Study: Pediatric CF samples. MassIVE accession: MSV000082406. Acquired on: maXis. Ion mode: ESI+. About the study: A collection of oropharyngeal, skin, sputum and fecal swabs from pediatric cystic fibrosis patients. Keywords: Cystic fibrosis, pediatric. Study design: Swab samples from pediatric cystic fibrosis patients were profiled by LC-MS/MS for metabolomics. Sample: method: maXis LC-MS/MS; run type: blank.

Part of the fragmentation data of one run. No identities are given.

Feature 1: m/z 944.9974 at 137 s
944.9984 100; 480.9880 29; 889.7544 24; 842.5405 24
570.9903 20; 783.1983 17; 538.8849 16; 737.8026 15
766.9651 15; 315.0645 14

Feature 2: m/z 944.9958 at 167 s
945.0036 100; 678.5302 29; 606.9233 27; 629.2674 22
353.1276 21; 568.9686 21; 734.9128 19; 426.8030 19
337.1015 18; 672.6871 18; 680.7869 17; 734.9757 17
261.1154 16; 129.0515 16; 652.8348 16; 226.1102 16
779.2415 15

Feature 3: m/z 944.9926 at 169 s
944.9929 100; 225.1100 47; 726.4742 26; 203.0491 25
498.4833 22; 607.4845 21; 800.4189 21; 673.8243 19
701.0239 17; 922.0182 16; 496.8524 14; 596.9783 14
446.2597 14; 790.8810 14; 913.7142 14; 779.9021 13
844.5692 13; 640.0796 12; 688.9319 12; 803.0046 12

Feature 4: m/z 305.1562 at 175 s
305.1550 100; 257.0633 14; 169.0191 11; 187.0896 11
216.0851 10; 207.0166 9; 103.0824 9; 135.0509 9
95.0108 9; 215.0710 9; 259.1080 9; 97.9904 9
155.0235 8; 193.0022 8; 215.0164 8; 240.9984 8
161.0264 7; 191.0215 7; 136.0761 7; 251.1877 7
202.9116 7; 204.0432 7; 261.0585 7; 141.0452 7
190.9867 7; 239.1202 7; 193.0389 6; 223.0638 6

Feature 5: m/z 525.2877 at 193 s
525.2896 100; 283.1505 99; 265.1407 21; 267.1586 19
281.1334 14; 270.1170 13; 284.1551 11; 435.1367 11
215.0248 10; 337.1035 10; 242.1115 10; 239.1250 9
138.0424 9; 274.9923 9; 477.1427 9; 211.1027 9
274.0195 9; 152.9978 8; 342.8935 8; 242.0713 8
319.9317 8; 237.1021 8; 268.1157 8; 349.0604 8
181.0476 7; 97.0258 7; 131.1250 7; 517.9937 7

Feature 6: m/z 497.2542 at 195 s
497.2548 100; 479.2443 77; 253.1440 24; 453.1989 18
283.1542 17; 311.0973 13; 253.9300 13; 480.2494 12
437.2360 11; 304.0761 11; 365.1601 10; 266.0150 10
384.9709 10; 313.9237 10; 373.0365 9; 214.1071 9
324.1507 9; 378.2664 9; 262.1123 9; 143.0313 8
201.0596 8; 119.0197 8; 204.0790 8; 137.0650 8
206.0365 8; 347.1470 8; 269.0872 8; 133.0256 8

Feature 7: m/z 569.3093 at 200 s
569.3110 100; 249.1091 15; 337.1037 15; 253.1389 11
405.9607 6; 412.9025 6; 323.1437 6; 545.9510 6
365.1025 5; 421.0830 5; 325.1583 5; 417.9636 5
364.0356 5; 297.2432 5; 234.1197 5; 292.0923 5
304.8830 4; 210.0844 4; 291.0388 4; 283.1454 4
267.1529 4; 304.0482 4; 231.0847 4; 283.1141 4
299.0719 4; 293.1413 4; 376.1972 4; 181.0533 4

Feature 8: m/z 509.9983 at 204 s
267.1557 100; 265.1368 22; 451.4949 18; 479.2455 14
269.1374 14; 267.1221 13; 433.4865 12; 337.0962 11
327.1145 10; 265.1036 9; 498.4924 9; 269.1723 8
424.4818 7; 305.1027 7; 386.4682 7; 426.4791 7
489.9827 7; 265.0271 7; 373.0781 7; 339.1088 7
393.0515 7; 364.9242 7; 325.0984 7; 179.0735 6
128.1116 6; 293.1304 6; 223.0891 6; 243.0913 6

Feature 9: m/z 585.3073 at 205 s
585.3050 100; 567.2964 43; 267.1521 24; 337.1082 18
583.2863 17; 321.1223 12; 551.0880 11; 169.0471 10
294.1446 10; 395.0358 10; 268.1597 9; 541.2407 9
175.0635 9; 317.1042 8; 205.0648 8; 253.1026 8
380.4568 8; 286.1195 8; 223.1058 8; 365.4112 7
568.2997 7; 525.2891 7; 203.0620 7; 343.1462 7
262.0048 7; 285.0686 7; 448.8532 7; 474.1743 7

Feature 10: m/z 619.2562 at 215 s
619.2601 100; 311.1442 36; 349.1073 29; 473.1940 17
309.1692 11; 307.1505 9; 314.1602 8; 344.1038 8
419.0958 8; 249.1461 8; 251.1159 8; 219.0859 7
323.1551 7; 163.0734 7; 350.1129 7; 155.0604 7
231.1184 7; 616.2894 7; 135.1021 7; 404.1019 7
499.1923 7; 557.2531 6; 277.9869 6; 403.0697 6
306.1400 6; 386.1722 6; 399.1367 6; 404.7022 6

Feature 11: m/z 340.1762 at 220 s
181.0502 100; 239.0923 72; 340.1781 71; 225.0391 58
105.0341 44; 338.1078 44; 107.0485 41; 337.1787 41
176.9106 39; 101.0593 38; 304.0475 38; 97.0300 38
131.0024 38; 227.1017 38; 117.9863 36; 338.1783 36
209.1014 35; 285.0240 35; 293.0313 35; 302.1135 35
168.0762 35; 247.0659 34; 301.0853 34; 181.0776 33
264.1470 33; 148.0495 33; 211.0604 32; 259.1128 32

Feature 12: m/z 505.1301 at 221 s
267.1571 100; 505.1368 85; 181.0520 26; 265.1429 22
268.1602 18; 365.0892 15; 162.0282 13; 301.1311 12
251.1310 11; 169.1220 11; 220.0348 11; 488.2436 11
306.9683 11; 465.0937 11; 292.9789 10; 421.0244 10
107.0572 10; 211.1723 9; 261.1057 9; 391.1729 9
209.1486 8; 359.0344 8; 312.1018 8; 167.0380 8
259.1013 8; 263.1184 8; 178.0259 8; 160.0384 8

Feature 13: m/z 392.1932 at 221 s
260.1490 100; 392.1911 21; 261.1514 16; 283.1195 8
337.1687 7; 331.1406 7; 229.0833 7; 181.0504 7
383.1767 6; 155.0747 6; 179.0251 6; 308.0713 6
267.0713 6; 380.7182 6; 287.0592 6; 134.0864 6
204.0078 5; 383.7034 5; 91.0558 5; 137.0928 5
221.1254 5; 371.0837 5; 371.1396 5; 260.2769 5
295.1418 5; 143.1105 5; 171.0601 5; 185.1218 4

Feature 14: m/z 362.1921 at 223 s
163.0755 100; 362.1883 78; 181.0518 54; 105.0338 51
359.6799 27; 277.1640 26; 196.0814 24; 360.1773 24
359.1927 23; 237.0643 22; 297.1102 22; 225.1182 21
190.0933 21; 347.1129 19; 360.2702 19; 338.6721 19
360.2071 18; 222.0672 18; 234.9547 18; 255.0507 18
344.9275 18; 347.1782 17; 327.1021 17; 218.0940 17
300.1554 17; 237.0280 16; 151.0751 16; 185.1290 16

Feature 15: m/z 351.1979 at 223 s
160.0414 100; 114.0373 27; 161.0413 18; 349.1680 12
191.0823 12; 155.0467 9; 191.0553 9; 201.0514 8
160.9935 8; 255.1008 8; 97.0663 8; 133.0871 7
138.0266 7; 253.1165 7; 214.9557 7; 231.1012 7
177.1094 7; 232.0943 7; 279.1560 7; 285.1449 7
218.0989 7; 220.0295 7; 247.1000 6; 216.0457 6
249.0781 6; 179.0689 6; 245.1174 6; 297.0401 6

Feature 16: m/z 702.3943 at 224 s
702.3931 100; 527.7045 5; 267.1533 5; 700.3708 5
269.0947 4; 498.1640 4; 369.2148 4; 325.2458 4
307.8096 4; 553.1451 3; 193.0821 3; 458.1595 3
207.0989 3; 504.0390 3; 505.5011 3; 291.0353 3
524.6189 3; 596.0876 3; 363.1485 3; 413.0730 3
352.9698 3; 409.2025 3; 565.3295 3; 169.0453 3
441.1909 3; 481.0330 3; 657.0082 3; 457.1116 3

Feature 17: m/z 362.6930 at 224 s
105.0331 100; 181.0540 89; 215.0236 84; 138.0618 71
163.0801 63; 182.0549 61; 211.0980 60; 201.0033 57
180.0132 53; 214.9963 53; 219.0144 51; 238.0622 50
146.1018 48; 252.0712 48; 257.0701 48; 290.0710 47
335.2498 46; 271.0905 46; 214.9148 45; 95.0859 44
297.0949 44; 152.0781 44; 229.0661 44; 176.9292 43
129.0579 42; 306.1177 42; 160.9325 41; 283.0659 41

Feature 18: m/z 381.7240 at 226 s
215.0241 100; 133.0864 87; 231.0781 68; 221.1410 63
158.9967 49; 137.0996 43; 315.1722 43; 370.9806 41
323.1559 40; 363.1696 39; 195.1041 38; 271.0977 38
174.0753 37; 199.0617 37; 292.0750 37; 321.1195 37
135.1159 36; 222.0832 35; 89.0581 35; 101.0598 35
123.0794 34; 143.1031 34; 173.0952 34; 177.1188 34
286.1198 34; 131.0688 33; 217.1398 33; 323.1800 32

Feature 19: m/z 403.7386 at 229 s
383.1462 100; 133.0867 86; 272.1509 77; 167.0718 77
177.1105 70; 331.1115 70; 330.1086 67; 89.0590 61
291.1031 57; 381.1970 53; 178.1137 47; 307.0906 46
352.1257 44; 217.0914 44; 243.1077 44; 292.0724 41
181.0499 39; 273.1575 39; 179.0760 39; 357.1846 38
325.1028 36; 122.0635 34; 218.0946 33; 277.0211 33
316.0958 33; 129.0677 32; 227.0650 32; 135.1198 30

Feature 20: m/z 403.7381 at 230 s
272.1504 100; 253.0535 73; 89.0596 63; 381.1934 61
133.0838 50; 177.1118 43; 269.1090 38; 131.0686 37
235.0493 37; 292.1043 36; 134.0874 36; 174.0678 36
267.1008 35; 229.0832 34; 217.0860 34; 331.1164 33
401.1162 33; 251.0883 32; 375.1983 32; 281.0776 31
277.0905 31; 345.1176 31; 356.1287 30; 383.1660 30
306.1519 30; 219.0971 30; 222.1016 29; 369.1245 29

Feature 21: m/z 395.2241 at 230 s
281.1243 100; 215.0234 89; 144.0688 67; 167.0727 64
133.0896 59; 102.0700 51; 177.1119 45; 191.0173 42
233.0794 41; 305.0947 41; 297.0894 40; 393.1871 38
272.1074 36; 89.0579 36; 165.0060 35; 247.0930 35
311.0635 34; 235.0961 34; 189.0962 32; 240.1052 32
322.0274 32; 98.9752 31; 283.1199 31; 310.0922 31
193.0441 30; 143.0778 30; 109.0231 29; 261.1254 29

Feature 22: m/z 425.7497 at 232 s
133.0840 100; 181.0480 97; 221.1348 94; 423.2072 92
247.0854 91; 303.0758 89; 299.1166 76; 225.1396 69
177.1116 68; 145.0504 62; 196.0876 60; 146.0928 60
424.1237 58; 87.0559 55; 217.1054 54; 387.1022 54
199.0924 54; 281.1394 54; 274.1503 53; 225.0647 52
175.0936 52; 155.1033 51; 222.0571 50; 89.0586 50
282.1000 50; 294.1605 50; 102.0669 49; 326.0934 49

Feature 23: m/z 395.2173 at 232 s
393.1856 100; 191.0628 91; 197.0066 89; 299.1208 86
215.0223 84; 225.1449 76; 219.0991 69; 357.1300 67
275.0228 66; 129.0748 65; 186.0445 64; 105.0324 63
390.0738 63; 123.1140 58; 337.1196 58; 266.1509 57
167.0756 57; 282.1305 56; 291.0333 56; 164.9195 56
144.0708 53; 181.0516 52; 300.0965 52; 349.0806 52
201.0394 52; 231.0951 52; 254.1397 51; 357.0417 51

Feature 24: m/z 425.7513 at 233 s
133.0863 100; 89.0607 71; 177.1113 62; 221.1380 51
167.0669 32; 195.1224 22; 97.0682 20; 181.0390 19
240.1124 18; 403.2041 18; 281.1021 17; 192.0764 17
424.2315 17; 208.0769 16; 305.1561 15; 261.1313 15
225.1477 15; 277.0933 15; 149.0577 15; 283.1699 14
251.0770 14; 166.0837 14; 390.1999 14; 221.1797 14
207.1031 13; 155.0689 13; 322.1321 13; 144.0750 13

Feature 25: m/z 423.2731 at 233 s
133.0842 100; 177.1100 35; 262.1275 28; 421.2228 25
251.1204 18; 182.0478 17; 332.1014 17; 233.0679 15
133.1428 15; 223.0903 15; 167.0753 14; 199.0933 14
307.0579 13; 175.0943 13; 203.1047 13; 87.0450 12
310.1298 12; 345.1526 12; 113.0560 12; 359.2096 12
197.0405 11; 89.0858 11; 165.0564 11; 295.0846 11
360.1830 11; 421.1768 11; 239.0547 11; 415.2687 11

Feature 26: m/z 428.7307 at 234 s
428.7288 100; 133.0861 26; 225.1514 17; 153.0886 16
177.1147 15; 191.0692 12; 250.0799 12; 403.7093 12
216.0860 12; 81.0715 11; 285.1120 11; 283.1076 11
359.0619 10; 383.0358 10; 200.1071 10; 405.2019 10
194.0681 10; 261.0265 9; 368.6650 9; 243.1258 9
291.1402 9; 319.0345 9; 396.9762 9; 371.2301 9
321.0258 9; 311.0359 9; 232.0628 8; 239.1628 8

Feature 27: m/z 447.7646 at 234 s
177.1107 100; 283.1695 64; 276.1064 54; 247.0922 50
387.1702 45; 355.9897 44; 336.6593 43; 389.1028 40
133.0840 39; 272.9521 38; 181.0471 38; 207.0927 38
439.2181 37; 386.0437 36; 239.1253 36; 425.2188 35
266.0730 34; 249.0577 33; 233.1129 33; 408.0641 32
315.1610 31; 259.1158 31; 417.1090 30; 372.6835 30
194.0677 30; 211.0940 29; 115.0360 29; 316.0996 29

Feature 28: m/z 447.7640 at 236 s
133.0840 100; 177.1091 47; 268.0926 47; 263.0811 41
247.0945 37; 221.1365 35; 267.1551 31; 89.0614 28
425.2245 22; 245.0747 20; 275.0834 18; 144.0741 17
107.0460 16; 283.1699 16; 211.0897 15; 309.1903 15
261.1135 15; 270.0839 15; 277.1026 15; 303.0386 14
156.1001 14; 251.0858 14; 285.1025 14; 226.1644 13
115.0393 13; 305.1477 13; 263.0432 13; 353.1359 13

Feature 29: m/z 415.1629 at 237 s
245.0683 100; 263.0781 96; 227.0580 66; 209.0481 24
189.0400 11; 246.0707 7; 281.0874 7; 171.0303 6
229.0889 6; 228.0573 5; 201.0434 5; 207.0559 5
264.0825 4; 153.0244 4; 265.0792 3; 217.0863 3
214.0774 3; 167.0731 3; 225.1432 3; 413.2371 2
207.0997 2; 219.0513 2; 196.0948 2; 247.0988 2
191.0346 2; 274.9861 2; 215.0613 2; 125.0241 2

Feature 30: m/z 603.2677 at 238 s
415.1622 100; 263.0794 66; 245.0689 37; 416.1679 20
227.0583 13; 433.1696 8; 281.0905 6; 264.0831 5
417.1794 4; 397.1544 2; 267.1495 2; 365.1329 2
228.0630 2; 395.2029 1; 413.2310 1; 266.9721 1
399.1824 1; 413.2718 1; 116.9915 1; 434.1797 1
132.0938 1; 337.1062 1; 355.1241 1; 165.0940 1
268.0806 1; 275.0993 1; 99.0410 1; 347.1762 1

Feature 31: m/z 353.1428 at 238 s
107.0481 100; 291.0912 72; 351.1769 58; 158.9963 51
268.0960 43; 309.1016 26; 177.0101 23; 335.2163 21
178.0628 20; 225.0400 18; 351.2150 17; 207.0337 17
189.0224 15; 351.1360 15; 229.0865 15; 292.0930 15
98.9762 15; 223.1319 14; 169.0580 13; 211.0943 11
259.0897 11; 153.0063 11; 134.9950 10; 293.1761 10
127.0407 9; 243.0595 9; 251.0750 9; 251.1323 9

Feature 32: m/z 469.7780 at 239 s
133.0836 100; 177.1116 81; 221.1348 68; 89.0603 61
144.0765 52; 467.2678 43; 210.1120 39; 262.1226 28
166.0905 28; 263.0762 27; 437.1401 26; 283.1678 25
102.0704 23; 269.0960 22; 188.1071 20; 451.2736 18
293.1373 16; 285.0786 15; 468.2710 15; 263.1259 14
410.1971 14; 239.1550 14; 283.0484 13; 468.2239 13
268.0628 13; 117.0888 12; 440.1752 12; 211.0603 12

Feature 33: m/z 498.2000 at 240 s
107.0485 100; 187.1121 66; 495.2675 62; 281.1521 54
494.7630 33; 495.7765 30; 268.0918 28; 259.0858 27
261.1050 25; 147.0809 19; 133.0647 19; 299.1638 19
498.2014 18; 438.1778 18; 406.6680 16; 133.0910 16
161.0949 15; 119.0502 14; 177.1064 14; 249.1065 14
199.0684 14; 269.1020 13; 307.1003 13; 417.1778 13
225.1446 13; 181.0477 13; 267.0815 12; 131.0514 12

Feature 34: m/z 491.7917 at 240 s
133.0852 100; 177.1117 46; 233.0750 30; 283.1755 30
210.1154 26; 221.1372 25; 309.1663 18; 131.0713 18
144.0752 18; 89.0630 16; 151.0956 13; 178.1145 12
267.1563 11; 102.0718 10; 307.1512 10; 353.0966 9
307.0920 9; 324.1532 8; 419.2103 8; 232.1263 8
275.1108 8; 199.0913 8; 371.1370 8; 457.2816 8
490.1114 8

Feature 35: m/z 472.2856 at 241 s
261.1109 100; 263.1251 81; 233.0748 61; 265.1424 42
131.0750 17; 437.1514 16; 234.0888 13; 433.2682 12
133.0831 11; 438.1608 11; 262.1179 10; 258.0797 10
177.1091 9; 217.0725 9; 189.1069 9; 102.0673 9
319.1652 9; 115.0703 9; 261.1755 8; 263.0837 8
283.0799 8; 469.2520 8; 211.1249 8; 289.0918 8
181.0460 7; 229.0661 7; 101.0608 7; 267.1567 7

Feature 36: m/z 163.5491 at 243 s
105.0336 100; 137.0141 18; 100.9922 17; 119.0000 15
110.9756 8; 106.0350 8; 84.9569 7; 98.9750 7
131.0055 7; 101.9921 7; 115.9972 6; 121.0035 6
77.0359 5

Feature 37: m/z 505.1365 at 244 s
285.0639 100; 215.0224 78; 267.0525 67; 295.0486 59
313.0585 52; 197.0106 25; 249.0419 25; 179.0014 22
286.0672 14; 160.9908 13; 233.0778 12; 295.1490 11
233.0302 9; 314.0633 8; 296.0534 8; 216.0252 6
293.1312 6; 268.0590 5; 307.0316 5; 230.0658 4
316.0389 4; 298.0286 4; 287.0714 3; 402.9729 3
163.0258 3; 123.0416 3; 198.0183 2; 181.0408 2

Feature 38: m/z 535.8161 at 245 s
133.0856 100; 323.1467 66; 177.1113 55; 325.1985 52
89.0613 47; 283.1723 37; 233.0773 30; 323.1786 29
134.0883 27; 325.1561 26; 181.0480 26; 534.2543 25
175.0957 24; 166.0908 20; 527.3067 20; 210.1116 19
188.1010 19; 324.1906 18; 291.0219 17; 232.1301 17
325.1274 15; 221.1413 14; 144.0749 14; 535.8141 12
178.1136 12; 526.3000 12; 265.1701 12; 324.1478 12

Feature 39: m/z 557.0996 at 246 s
365.0211 100; 347.0113 54; 285.0630 49; 267.0536 30
348.0096 12; 366.0246 11; 249.0439 10; 367.0223 8
215.0222 6; 197.0108 4; 286.0629 4; 329.0002 3
349.1971 3; 233.0760 3; 345.1354 3; 349.0085 3
301.0578 3; 347.1144 3; 178.9975 2; 511.1321 2
368.0184 2; 349.1068 2; 149.0588 2; 349.1585 2
181.0500 2; 303.0420 2; 383.0323 2; 160.9901 2

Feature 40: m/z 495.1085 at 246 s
285.0632 100; 215.0218 62; 267.0522 48; 197.0117 33
179.0013 22; 249.0439 21; 303.0284 20; 160.9900 14
285.0177 12; 233.0302 9; 181.0451 9; 286.0657 8
305.0243 7; 151.0379 7; 268.0562 6; 259.0457 5
216.0231 5; 241.0425 4; 283.1555 3; 205.0203 3
233.0742 3; 198.0168 3; 161.9918 3; 163.0247 3
107.0512 3; 279.1378 2; 149.0587 2; 230.0669 2

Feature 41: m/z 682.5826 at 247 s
222.0789 100; 443.1564 29; 444.1568 21; 339.1268 19
365.1375 17; 233.0780 15; 223.0786 11; 471.0357 10
471.1533 7; 473.1436 7; 469.1143 6; 262.8828 6
462.0751 6; 251.0783 6; 474.1936 6; 571.6740 6
508.1884 6; 424.0651 6; 351.2371 5; 445.1699 5
473.1721 5; 473.9506 5; 270.0878 5; 406.1378 5
446.0728 5; 466.1752 5; 662.8733 5; 476.0914 5

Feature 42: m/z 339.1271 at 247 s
105.0333 100; 219.0154 36; 199.0433 31; 285.0591 27
215.0196 26; 106.0333 25; 225.0579 22; 201.0024 21
182.9946 19; 164.9826 19; 289.0572 18; 197.0122 17
181.0077 16; 150.0638 15; 223.0166 14; 253.0375 13
145.0147 13; 285.0329 13; 160.9880 12; 202.0171 12
337.2033 12; 271.0469 11; 216.0375 10; 117.0683 10
227.0547 10; 245.1194 10; 251.0829 10; 117.0043 10

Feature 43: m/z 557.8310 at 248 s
365.0210 100; 347.0110 20; 133.0853 17; 177.1109 13
366.0240 10; 367.0210 9; 283.1741 9; 233.0781 8
414.0555 7; 351.1783 7; 349.1626 7; 221.1394 7
89.0601 6; 166.0904 5; 285.0629 5; 267.0553 5
348.0105 4; 331.1715 4; 347.1413 3; 265.1598 3
351.1368 3; 144.0748 3; 549.8133 3; 347.1776 3
302.0564 3; 175.0947 3; 351.2104 3; 415.0475 3

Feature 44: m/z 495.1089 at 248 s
285.0651 100; 215.0218 91; 267.0532 81; 303.0305 40
249.0435 31; 197.0107 30; 285.0201 21; 151.0380 17
160.9913 16; 179.0026 14; 181.0508 10; 297.1465 9
279.1358 8; 305.0307 8; 286.0652 8; 268.0594 7
233.0321 7; 216.0243 7; 125.0592 6; 267.1544 5
269.0914 5; 185.0812 5; 283.1557 5; 233.0739 5
303.0750 5; 304.0301 5; 163.0308 4; 283.1219 4

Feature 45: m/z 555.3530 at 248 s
365.0178 100; 347.0110 43; 133.0838 24; 177.1131 13
233.0773 10; 221.1367 9; 366.0149 8; 367.0192 8
347.1406 8; 348.0106 7; 178.1163 6; 283.1708 6
166.0900 5; 285.0710 5; 349.1519 5; 239.1494 5
184.0754 5; 349.0051 5; 113.0591 5; 89.0594 4
549.8260 4; 199.0937 4; 553.8087 4; 295.0839 4
343.0983 4; 348.1656 4; 347.2990 4; 375.2396 3

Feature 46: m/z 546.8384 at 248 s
337.1034 100; 338.1070 17; 233.0781 11; 133.0859 11
335.1829 5; 337.1625 4; 544.2930 4; 177.1140 3
545.2930 3; 285.0652 2; 335.1123 2; 181.0494 2
234.0806 2; 339.1084 2; 283.1780 2; 309.1939 2
165.0782 2; 144.0731 2; 145.0848 2; 337.2155 2
439.1806 2; 279.0874 2; 146.0903 2; 291.0240 1
89.0775 1; 301.0685 1; 344.1169 1; 87.0327 1

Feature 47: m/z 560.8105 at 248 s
560.8082 100; 233.0779 95; 365.0200 48; 349.1597 33
351.1728 32; 351.2153 25; 133.0863 24; 347.0089 19
367.0231 18; 349.2015 18; 221.1377 17; 177.1127 16
144.0783 15; 293.1318 14; 352.1758 13; 557.8000 12
353.1573 12; 527.1094 10; 349.0450 10; 351.0738 9
366.0192 9; 348.0169 8; 232.0676 8; 337.1778 8
286.0586 8; 349.1034 8; 329.0528 8; 239.1492 7

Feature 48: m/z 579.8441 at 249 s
133.0869 100; 177.1115 89; 221.1388 33; 105.0331 26
89.0583 23; 283.1700 22; 368.9906 21; 367.2029 21
421.1573 19; 134.0916 18; 144.0741 17; 233.0751 15
368.2098 14; 210.1184 14; 337.1045 13; 367.1438 13
386.9970 12; 369.1892 12; 309.1825 12; 366.1496 12
369.2129 12; 166.0956 11; 351.1866 10; 193.1052 10
571.8285 10; 239.1451 9; 373.1601 9; 263.1598 9

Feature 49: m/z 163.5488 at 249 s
105.0330 100; 119.0013 22; 100.9932 11; 157.0165 10
121.1045 10; 136.0489 8; 155.0232 8; 119.0897 5
161.0166 5; 121.0879 5

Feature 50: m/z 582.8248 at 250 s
582.8233 100; 421.1531 28; 283.1741 15; 133.0843 14
177.1143 10; 89.0593 10; 221.1360 9; 144.0744 7
580.3244 6; 327.2002 6; 422.1469 6; 579.8105 5
265.1601 5; 357.1330 5; 166.0940 5; 315.1732 5
403.0768 4; 510.9168 4; 389.0909 4; 413.1617 4
566.8297 4; 241.0535 4; 563.2380 4; 371.1274 4
180.0880 4; 193.0732 4; 259.0877 4; 267.0484 4

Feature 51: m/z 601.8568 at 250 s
133.0837 100; 283.1718 78; 177.1125 60; 294.0836 48
293.0889 42; 590.8602 41; 188.0994 35; 393.1774 32
181.0483 28; 439.2102 26; 89.0593 25; 249.1421 25
444.1630 24; 391.1700 23; 225.0806 23; 570.3381 23
377.0626 23; 599.2792 23; 117.0879 20; 587.6001 20
89.0738 20; 395.4790 20; 323.1817 20; 389.1175 20
254.1416 19; 111.0458 19; 227.0883 18; 503.1230 18
